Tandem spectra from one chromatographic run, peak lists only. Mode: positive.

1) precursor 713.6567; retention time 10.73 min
strong (>30%): 151.1095 165.1259 180.9530 181.8777 219.1647 233.1774 236.1464 236.9085 313.1847 394.2236 409.2312 455.2380 467.3728 487.3359 500.4076 517.3299 534.4829 578.9366 649.4103 681.4254 710.4550 711.5799

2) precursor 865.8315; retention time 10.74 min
strong (>30%): 583.2505 609.2588 863.5624
medium (5-30%): 103.0373 165.1262 217.2134 315.1745 339.1596 396.2021 502.4938 536.3683 548.3834 585.2612 587.3804 610.2676 611.2734 613.4109 616.5297 780.4781 834.6025 850.6201 862.5275

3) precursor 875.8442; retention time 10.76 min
strong (>30%): 615.4971 841.5134 842.5173 857.5056
medium (5-30%): 313.2717 353.2620 377.2650 507.3673 583.2548 584.2421 616.5045 617.5037 631.4921 632.4997 635.4140 715.3701 743.4032 843.5139 844.5248 859.5172 873.5329 873.6024

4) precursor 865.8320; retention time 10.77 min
strong (>30%): 104.1070 184.0763 226.9560 236.1577 270.9906 275.2773 327.2437 341.2529 362.1866 362.9268 399.2156 441.3092 494.5551 550.4240 583.2579 585.2529 609.2598 609.3983 681.4913 751.5408 833.6145 863.5540

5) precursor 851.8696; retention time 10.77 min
strong (>30%): 168.0521 184.0778 223.1401 251.1262 313.2729 453.0240 486.3725 494.5598 527.2646 537.3071 538.3074 609.3196 623.3345 631.5100 637.3444 651.3765 653.4029 665.3846 834.6152 847.6143 848.5862 849.5836

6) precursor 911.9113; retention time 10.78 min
strong (>30%): 158.9640 199.1841 226.9451 242.9168 272.9612 286.9674 295.2138 339.2928 344.1410 374.9996 418.0274 494.5650 495.5690 510.5658 523.6088 547.3188 577.2507 659.3492 750.5224 899.5236 909.6494 909.7188

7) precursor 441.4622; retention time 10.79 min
strong (>30%): 226.9474 260.8969 306.8932 315.1582 315.1929 316.9901 325.2126 327.1605 333.2097 370.8796 371.1555 372.1684 399.3155 401.1791 438.2502 438.4990 439.1462 439.2922 439.3527

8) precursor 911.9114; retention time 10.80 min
strong (>30%): 494.5639 495.5690 657.3437 909.6456
medium (5-30%): 147.0768 175.0680 184.0722 192.0785 223.2647 248.1485 300.8956 315.1885 359.3213 396.2150 430.9202 491.3347 501.3493 503.3340 632.3585 658.3457 782.5717 784.3570

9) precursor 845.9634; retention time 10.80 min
strong (>30%): 462.2523 505.3461 533.3907 559.3572 575.4299 617.5117 618.5074 619.4399 743.5458 744.5478 799.6420 826.6180 841.5109 842.5061 843.5239 843.6312
medium (5-30%): 291.1918 463.3029 494.5804 720.4916 749.4648 842.7366

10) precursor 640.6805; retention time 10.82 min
strong (>30%): 166.1279 201.0869 241.1056 299.1585 303.1885 307.1513 308.8870 343.2110 355.2581 356.2162 356.2613 469.2782 507.1584 544.6495 555.3970 600.4658 629.4647 636.8552 637.5001 637.9504 638.4578 638.4915

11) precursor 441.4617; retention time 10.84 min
strong (>30%): 109.0224 128.1227 147.9931 171.0006 204.0923 217.2026 226.9588 249.2002 283.3453 296.3056 307.9090 363.2555 371.1682 372.9718 374.9921 398.3813 406.2200 420.8315 438.2259 439.2603

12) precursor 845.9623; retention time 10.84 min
strong (>30%): 226.9500 617.5097 743.5422 744.5536 749.4481 800.5721 843.5250 843.6385
medium (5-30%): 230.9952 359.2125 360.2126 433.3258 503.3036 537.3006 619.5351 673.4963 680.4827 761.5331 773.5146 825.6396 833.5337 842.6171

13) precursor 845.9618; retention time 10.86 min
strong (>30%): 617.5090 743.5417 843.5268 843.6334
medium (5-30%): 181.0422 291.1859 350.2363 351.1769 424.2710 489.3082 618.5165 619.5253 629.4463 643.4507 646.8624 659.4644 744.5477 749.4365 800.5735 841.5877 842.5109 842.6788

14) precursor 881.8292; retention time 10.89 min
strong (>30%): 466.5378 583.2520 879.4880
medium (5-30%): 164.9194 232.9075 242.9877 300.8885 326.8149 329.2115 363.1144 370.8910 467.5452 482.2859 584.2492 617.4998 625.2675 727.5407 756.4025 844.5164 850.5992 859.5047 879.5824

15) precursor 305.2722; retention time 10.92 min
strong (>30%): 64.9654 123.0802 172.0895 204.1172 235.1482 263.1319 303.1048 303.1437 303.1880

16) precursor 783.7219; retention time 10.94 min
strong (>30%): 174.9516 184.0716 226.9511 230.9859 240.2311 270.9845 277.1711 351.2337 365.1487 436.3097 440.6599 453.3271 536.2100 555.2193 556.2222 691.0800 772.1224 780.5109
medium (5-30%): 167.0391 414.7731 498.2559 779.5162

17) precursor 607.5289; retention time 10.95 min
strong (>30%): 164.9184
medium (5-30%): 117.0559 142.9360 146.1174 176.1142 210.9321 243.1763 268.3018 284.2972 296.3282 331.1234 378.1705 404.9036 437.3245 471.3350 561.5743 576.3928 586.4483 604.9141 605.2910 605.3328 605.4116

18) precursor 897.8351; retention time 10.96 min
strong (>30%): 583.2529 767.3625
medium (5-30%): 217.0812 288.9888 511.1206 584.2599 585.2607 655.2665 755.3624 768.3624 769.3699 770.3574 771.3681 795.3986 833.4416 879.4864 880.4799
weak (<5%): 417.2243 442.3080 466.5273 669.2837 848.1318

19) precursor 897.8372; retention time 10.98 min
strong (>30%): 767.3643 768.3679
medium (5-30%): 270.9871 329.0262 466.5410 471.1290 480.5508 511.1244 547.3533 583.2534 584.2533 585.2523 655.2710 656.2756 711.3500 739.3730 769.3687 770.3572 795.3963 879.4973 881.6506 895.5858

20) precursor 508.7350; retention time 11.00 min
strong (>30%): 153.0164 183.1146 238.2553 256.2641 256.2884 268.2906 270.9126 284.2926 284.8937 285.1792 371.1736 431.3116 434.0891 437.2457 439.1451 446.3720 453.7911 465.5298 505.4018 505.8180
medium (5-30%): 270.3070 399.2460

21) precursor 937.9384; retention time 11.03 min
strong (>30%): 657.3448 658.3466 683.3663 935.4853
medium (5-30%): 245.1640 391.2045 455.3092 522.5930 563.3268 629.4645 684.3647 685.3726 767.5532 865.5114 866.5168 874.5428 933.4785 934.4935 934.8023 935.5400 935.5974 936.1076

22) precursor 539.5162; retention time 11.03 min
strong (>30%): 142.9391 355.2621 536.6030
medium (5-30%): 114.1317 137.0621 178.9038 212.0685 225.1567 226.9548 257.1147 257.8779 282.2873 289.7921 364.2719 373.2863 478.2479 493.5515 504.3832 507.3195 510.3449 536.3406 537.6169

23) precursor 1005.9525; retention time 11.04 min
strong (>30%): 937.5901 938.5938
medium (5-30%): 146.1107 213.9853 226.9480 232.9050 263.1645 413.1832 445.2303 455.3262 491.3700 535.5023 539.3264 701.5261 866.5089 867.5423 937.7263 939.5894 961.6308 990.5637 1001.4971 1002.4800

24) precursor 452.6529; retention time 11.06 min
strong (>30%): 190.0368 228.2301 229.2297 256.2619 315.0996 393.2047 407.3372 450.3539
medium (5-30%): 116.1082 184.1766 184.8822 190.9816 277.1707 338.1446 378.3728 385.2237 406.0250 410.3468 413.2613 449.4496 450.2346 450.3022

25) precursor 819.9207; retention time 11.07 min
strong (>30%): 162.1078 236.1484 274.1635 500.3933 520.3607 536.3560 537.3687 784.6097 785.6084 800.6041 801.6036
medium (5-30%): 386.2141 482.3795 484.3344 501.3999 502.3488 650.4539 690.4893 783.5983 815.6353 817.5179 817.5938

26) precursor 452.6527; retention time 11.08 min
strong (>30%): 200.1978 228.2295 256.2624
medium (5-30%): 103.0931 162.0860 179.0618 186.0791 187.0330 200.9523 228.2577 230.2336 237.1430 242.2757 257.2556 258.2878 299.9959 382.8391 407.1985 420.7372 441.0581 449.2111 450.4477

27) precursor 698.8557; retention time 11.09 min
strong (>30%): 236.1476 456.3648 460.3587 474.3719
medium (5-30%): 226.9524 305.2505 311.2899 353.1621 362.9181 409.2168 420.2060 430.9124 442.3508 461.3625 475.3811 476.3783 634.3989 635.4210 695.4531 695.6098 696.4739 696.5844

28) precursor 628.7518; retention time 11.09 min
strong (>30%): 236.1478 418.3154 428.3322 446.3460
medium (5-30%): 135.0831 144.0982 145.1080 148.1270 236.2307 239.1606 257.2240 301.2103 311.2885 340.3602 363.1906 384.3487 400.3102 419.3266 429.3506 563.4442 625.6368 626.4119

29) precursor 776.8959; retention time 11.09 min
strong (>30%): 474.3780 520.3621 521.3619 758.5894 759.5895
medium (5-30%): 132.0978 158.9632 164.9202 178.1045 236.1495 315.1934 439.3881 449.2786 515.2923 536.3587 590.3701 644.4642 677.4639 733.4822 760.5904 774.5862 774.8651

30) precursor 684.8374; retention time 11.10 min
strong (>30%): 236.1489 446.3486 447.3478 474.3794
medium (5-30%): 144.0979 162.1130 237.1541 247.1255 285.2328 289.1057 362.9255 428.3346 456.3690 457.3762 460.3745 475.3839 478.2826 681.4617 681.6038 682.4692 682.5582 682.5784

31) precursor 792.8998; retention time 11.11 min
strong (>30%): 236.1484 474.3792 475.3862 520.3598 536.3568 758.5845 774.5930 775.5936 790.6164
medium (5-30%): 144.0992 162.1105 386.2153 456.3703 518.3443 519.3483 521.3535 529.3941 537.3574 624.4449 625.4474 759.5883 776.5895

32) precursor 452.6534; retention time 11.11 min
strong (>30%): 56.9794 109.1002 131.0639 172.1744 187.0359 200.1915 203.1105 214.1901 228.2326 242.2820 256.2676 258.2624 270.2824 284.2943 341.3487 376.7472 413.3327 416.6938 432.4088 438.3337 450.2453 450.4691

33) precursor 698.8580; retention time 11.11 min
strong (>30%): 144.0999 163.0401 174.1303 187.0985 226.9487 236.1494 265.9521 273.1689 340.1733 362.9184 369.2724 430.9039 460.3644 461.3643 474.3783 503.3161 535.2627 634.4172 635.4016 655.5038 695.4794 696.4905

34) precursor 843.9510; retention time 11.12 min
strong (>30%): 221.1154 226.9500 291.1885 293.2085 417.2914 505.3616 557.4162 585.3712 586.3895 617.5109 629.4370 657.4688 699.5092 742.5286 743.5473 779.5656 828.6158 840.4959 840.5999 841.4952 841.5999 841.7001

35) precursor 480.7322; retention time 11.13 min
strong (>30%): 195.0919 207.0545 290.1794 294.1828 305.2023 330.1519 338.2494 345.8970 380.2238 399.1482 441.3009 442.3175 462.3682 475.1766 477.3930 478.3005 479.2202

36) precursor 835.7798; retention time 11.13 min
strong (>30%): 550.4232 579.2195 583.2494 611.4598 833.4506
medium (5-30%): 130.1589 158.0381 158.9669 279.2275 343.1896 359.2184 417.2996 453.3205 477.2784 585.4447 702.8572 753.5082 772.4833 822.5699 831.6276 832.6374 833.6346

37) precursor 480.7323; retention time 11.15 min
strong (>30%): 113.9713 115.1085 228.2664 243.2927 257.2995 270.3150 294.1108 351.8696 411.1433 441.2960 478.3387
medium (5-30%): 126.9707 130.1567 228.2316 229.0711 289.1834 379.3277 423.2714 439.1964 442.3102 478.2348 478.5177

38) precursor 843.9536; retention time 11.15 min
strong (>30%): 291.1931 617.5092 630.4402 640.4580 742.5225 743.5369 753.5304 840.4948 840.5959 841.4912 841.5973 841.6869
medium (5-30%): 230.9918 353.2639 379.2843 405.2336 489.3033 559.4135 741.5326 744.5428 809.1905 840.6893

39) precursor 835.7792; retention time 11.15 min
strong (>30%): 147.0706 150.9547 223.0635 226.9510 237.2289 301.2053 325.1737 357.1485 464.6812 522.3862 550.4031 551.4221 566.8815 579.2195 580.2136 581.2104 583.2509 617.3015 703.8749 791.6755 832.6437 833.4396

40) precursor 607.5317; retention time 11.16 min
strong (>30%): 164.9195
medium (5-30%): 142.9325 166.9222 243.1717 252.8767 253.1648 253.8808 269.2952 271.1565 273.2346 282.3141 329.2050 343.3478 352.0039 352.2518 378.1698 542.2414 573.4025 588.4572 591.4296 604.4771 605.4141

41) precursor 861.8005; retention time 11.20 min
strong (>30%): 583.2537 584.2622 609.2742 859.4620 859.5336 859.6079 859.7198
medium (5-30%): 148.9323 218.9223 228.9779 270.9812 291.1971 327.0174 349.2405 353.2746 421.3376 436.2700 516.3594 585.2685 610.2702 699.3925 857.5372

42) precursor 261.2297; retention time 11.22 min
strong (>30%): 52.9841 157.1355 175.1129 178.9945 241.0559 241.1949 258.2868 259.0773 259.1353

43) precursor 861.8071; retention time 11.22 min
strong (>30%): 583.2468 771.5670 859.4667
medium (5-30%): 207.0964 226.9487 232.9109 245.1170 322.1437 405.2262 475.3042 480.5505 585.2677 605.2288 609.2666 637.4783 638.4833 691.4651 741.5345 858.6462 858.6845 859.6852 859.7591

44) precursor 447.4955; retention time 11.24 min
strong (>30%): 98.9607 226.9504 235.1329 242.9286 243.9406 248.8036 249.1522 259.0211 260.0324 279.1826 326.2063 327.9625 337.0371 351.8043 377.0310 378.4310 381.3180 403.3949 424.7976 444.3846 445.3433 445.4549

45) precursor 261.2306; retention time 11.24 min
strong (>30%): 183.0989 196.1400 233.8379 259.1185

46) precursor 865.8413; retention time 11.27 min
strong (>30%): 226.9534 441.3041 583.2474 637.4821 662.4218 861.4836 862.4838 863.4908
medium (5-30%): 257.1210 325.2092 329.1749 377.1591 430.9119 466.5350 559.4393 609.2639 613.4390 638.4837 643.5093 664.4470 835.5912 863.5698

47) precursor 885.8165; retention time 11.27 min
strong (>30%): 226.9429 268.9579 270.9851 307.1856 391.3057 434.9846 466.5296 475.2958 501.3828 583.2535 604.5362 629.2469 725.4772 743.5650 785.5634 788.5836 799.6229 816.5390 820.6327 869.5718 881.6190 882.6020

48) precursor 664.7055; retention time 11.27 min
strong (>30%): 661.4703 662.4385
medium (5-30%): 125.9387 142.9368 168.0910 178.1252 184.8860 236.1443 243.1770 277.1419 296.1642 349.2096 362.9227 377.1960 405.2400 438.2241 439.2448 443.3078 450.8559 529.3976 561.4397 575.4304

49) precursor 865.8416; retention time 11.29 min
strong (>30%): 583.2516 584.2548 797.4539 861.4707 861.6420 862.4798 863.4870
medium (5-30%): 209.0739 272.1948 430.9085 430.9388 431.3106 448.3448 538.2517 585.2488 593.3735 605.2205 609.2639 664.4529 802.4689 862.6344 863.6144

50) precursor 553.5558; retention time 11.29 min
strong (>30%): 497.2758 498.2819
medium (5-30%): 142.9437 149.0189 217.1551 230.1192 295.3083 336.3214 441.2170 458.0667 498.0961 499.2909 506.3938 509.5421 510.5353 537.4072 550.6376 550.7092 551.3517 551.6378 551.8212
weak (<5%): 265.1367

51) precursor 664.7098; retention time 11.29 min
strong (>30%): 661.4690 662.4362
medium (5-30%): 142.9414 158.9638 174.0716 245.1137 245.2227 265.1400 311.2940 362.9336 377.3386 379.1901 396.2157 409.2000 412.1828 438.2267 439.2119 623.3718 623.4092 625.4008 650.7961 662.5873

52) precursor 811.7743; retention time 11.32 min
strong (>30%): 226.9474 273.1857 291.1907 313.2824 519.3275 555.2244 583.2492 587.4645 588.4702 809.4365
medium (5-30%): 170.9016 184.0722 232.9063 363.2155 486.4000 533.2534 556.2277 581.2412 589.4668 613.3494 808.6019 809.6677

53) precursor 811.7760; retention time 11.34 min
strong (>30%): 270.9862 555.2256 583.2502 584.2610 585.4498 587.4705 588.4657 809.4432
medium (5-30%): 230.9903 263.1963 292.1920 329.0284 338.3426 359.2256 384.2364 556.2206 557.4166 563.4769 808.5233 808.5901 809.5250 809.7207

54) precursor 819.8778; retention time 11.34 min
strong (>30%): 107.0866 186.1515 236.1519 308.1940 353.2390 489.3137 500.3924 536.3549 537.3044 538.3007 539.2910 610.4367 644.5240 717.4964 731.5401 754.3707 800.6208 816.5219 816.6404 817.5191 817.5759
medium (5-30%): 652.5007

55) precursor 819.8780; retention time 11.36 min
strong (>30%): 537.3023
medium (5-30%): 117.0631 198.9898 218.1397 339.2927 349.2854 417.2956 449.2928 487.3127 510.2426 538.2980 539.3104 610.4620 629.4393 685.4647 730.5814 737.5283 800.6089 815.6126 816.5279 817.5211 817.6196

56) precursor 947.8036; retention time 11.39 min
strong (>30%): 811.4608 812.4632
medium (5-30%): 118.1159 165.1315 206.9268 261.1529 269.1985 294.7300 337.1568 440.2905 503.2384 523.4331 535.2631 555.2328 556.2179 583.2631 597.4799 603.4482 685.4847 813.4542 879.4504 885.3300

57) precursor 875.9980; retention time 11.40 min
strong (>30%): 811.4611 812.4708
medium (5-30%): 153.0511 217.1077 309.1308 347.3056 353.1671 369.1815 413.1480 421.2624 479.3110 583.2479 651.2870 755.5475 776.4861 810.4235 813.4639 841.5213 871.6671 872.6017 872.6481 873.6628

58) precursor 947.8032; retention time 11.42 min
strong (>30%): 811.4603 812.4611
medium (5-30%): 98.1069 193.1160 289.1434 361.2257 415.2491 494.5507 523.5960 535.3311 555.2236 576.5128 584.2574 813.4621 848.6174 879.4378 879.6417 880.4417 901.4156 943.7048 945.6583 945.7490

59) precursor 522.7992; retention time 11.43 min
strong (>30%): 127.0773 163.1098 184.8867 202.1401 266.1089 270.3138 271.3181 284.2819 300.9041 311.2713 328.4013 330.8689 385.1759 386.1880 456.3210 466.5150 488.1644 490.3255 519.3682 520.2920 520.5812 521.2499

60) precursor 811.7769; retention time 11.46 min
strong (>30%): 555.2183 583.2513 584.2551
medium (5-30%): 146.1150 270.9832 273.1764 288.9868 291.1859 313.2779 323.0370 329.0291 523.4738 556.2255 557.2290 585.2515 585.4450 741.4163 807.6104 808.6131 809.4600 809.5339 809.6608

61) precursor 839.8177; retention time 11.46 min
strong (>30%): 291.1907 583.2544 584.2523 617.5073 629.4332 741.5255 837.4819 837.6224
medium (5-30%): 211.0518 249.0007 263.1277 387.2680 513.3189 545.3318 557.4146 585.4385 613.4728 614.4835 672.4229 742.5261 836.4593 837.6667

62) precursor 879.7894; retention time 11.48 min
strong (>30%): 811.4597 812.4622 813.4625
medium (5-30%): 212.9814 282.3057 301.2104 349.2251 431.2637 477.2739 533.2618 555.2176 556.2109 583.2565 635.1074 660.5156 742.4031 815.4704 816.5148 875.6566 876.5374 877.6620
weak (<5%): 375.2969

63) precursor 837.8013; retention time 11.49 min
strong (>30%): 270.9905 545.3458 581.2307 583.2515 584.2552 741.5280 835.4568
medium (5-30%): 226.9448 299.1944 379.3633 446.3274 484.3555 500.4230 578.3399 585.4292 587.3886 601.4120 613.4760 632.4112 637.3958 835.5018 835.6085

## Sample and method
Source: Cyanobacteria
Mass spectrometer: maXis
Preparation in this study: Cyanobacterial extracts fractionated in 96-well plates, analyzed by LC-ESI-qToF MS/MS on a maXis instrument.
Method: LC-ESI-qToF MS/MS, maXis
Study: Cyanobacteria
